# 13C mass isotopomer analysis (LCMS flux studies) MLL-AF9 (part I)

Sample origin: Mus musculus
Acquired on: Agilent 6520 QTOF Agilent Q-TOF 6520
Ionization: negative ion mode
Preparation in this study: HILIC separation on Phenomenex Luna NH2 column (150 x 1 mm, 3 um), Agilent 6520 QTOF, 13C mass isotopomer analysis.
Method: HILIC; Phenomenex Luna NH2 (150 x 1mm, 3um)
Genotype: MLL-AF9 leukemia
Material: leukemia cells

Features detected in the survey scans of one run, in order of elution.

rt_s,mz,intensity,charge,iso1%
771,335.900,2.0e3,-,-
771,148.862,2.0e3,-,-
771,248.044,1.2e3,-,-
772,314.904,4.0e3,-,-
772,311.909,2.3e3,-,-
772,173.956,1.7e3,-,-
772,848.648,1.4e3,-,-
773,136.935,2.8e3,-,-
773,330.081,1.5e3,-,-
773,797.547,1.3e3,-,-
774,144.868,4.7e3,-,-
774,201.024,3.3e3,1,23
774,274.051,2.8e3,1,17
774,804.567,1.5e3,-,-
774,174.953,1.3e3,-,-
775,345.088,3.1e3,1,22
775,271.154,1.3e3,-,-
776,521.110,3.7e3,1,38
776,195.036,1.4e3,-,-
776,515.152,1.3e3,1,42
778,211.969,3.6e3,-,-
779,191.985,5.2e3,-,-
779,154.010,2.9e3,-,-
779,213.968,1.5e3,-,-
780,303.021,5.3e3,-,-
780,309.028,4.0e3,-,-
780,207.950,2.6e3,-,-
780,331.012,2.3e3,-,-
780,891.605,1.4e3,1,61
781,117.008,1.4e3,-,-
783,323.045,4.3e3,-,-
785,635.239,1.6e3,-,-
787,221.967,2.9e3,-,-
787,522.064,1.8e3,-,-
788,244.013,1.7e3,-,-
789,150.057,2.1e3,-,-
789,338.060,2.0e3,-,-
789,170.032,1.3e3,-,-
790,359.044,3.5e3,-,-
790,318.087,1.4e3,-,-
790,905.621,1.3e3,1,58
791,187.999,1.8e3,-,-
791,174.107,1.6e3,-,-
791,169.030,1.2e3,-,-
793,225.985,5.2e3,-,-
793,787.531,3.1e3,-,-
793,227.983,2.1e3,-,-
793,195.808,1.5e3,-,-
794,924.478,1.2e3,-,-
796,192.957,2.1e3,-,-
797,444.129,3.4e3,1,39
797,956.974,1.5e3,-,-
798,574.495,4.4e3,1,42
798,327.030,2.9e3,-,-
798,326.033,2.0e3,-,-
798,505.069,1.4e3,-,-
798,515.151,1.4e3,1,52
798,924.465,1.3e3,-,-
798,472.244,1.3e3,-,-
799,345.087,3.9e3,-,-
799,635.216,3.5e3,-,-
799,637.216,2.1e3,1,37
799,347.094,1.7e3,-,-
799,390.129,1.4e3,-,-
799,126.903,1.3e3,-,-
800,399.051,2.0e3,-,-
800,389.123,1.5e3,-,-
800,248.044,1.4e3,-,-
800,431.174,1.2e3,-,-
801,249.033,4.7e3,-,-
802,576.495,2.3e3,1,32
802,330.080,1.7e3,-,-
803,255.234,3.1e3,-,-
803,195.034,2.0e3,-,-
803,214.912,1.8e3,-,-
803,271.156,1.4e3,-,-
804,329.092,1.9e3,-,-
804,347.089,1.9e3,-,-
804,543.071,1.5e3,-,-
804,423.092,1.4e3,-,-
804,544.069,1.4e3,-,-
805,720.060,4.6e3,1,36
805,662.101,4.2e3,1,36
805,698.078,2.2e3,1,34
805,579.070,1.4e3,1,49
805,431.180,1.3e3,-,-
805,288.069,1.2e3,-,-
806,576.028,5.6e3,1,26
806,367.242,2.2e3,-,-
806,517.269,1.2e3,-,-
807,545.059,5.3e3,1,20
807,306.073,3.4e3,1,20
807,260.023,2.5e3,-,-
807,547.096,2.0e3,-,-
807,317.096,1.6e3,-,-
807,328.042,1.3e3,-,-
807,304.062,1.3e3,-,-
807,390.126,1.2e3,-,-
808,487.099,3.5e3,1,19
808,428.025,2.8e3,1,21
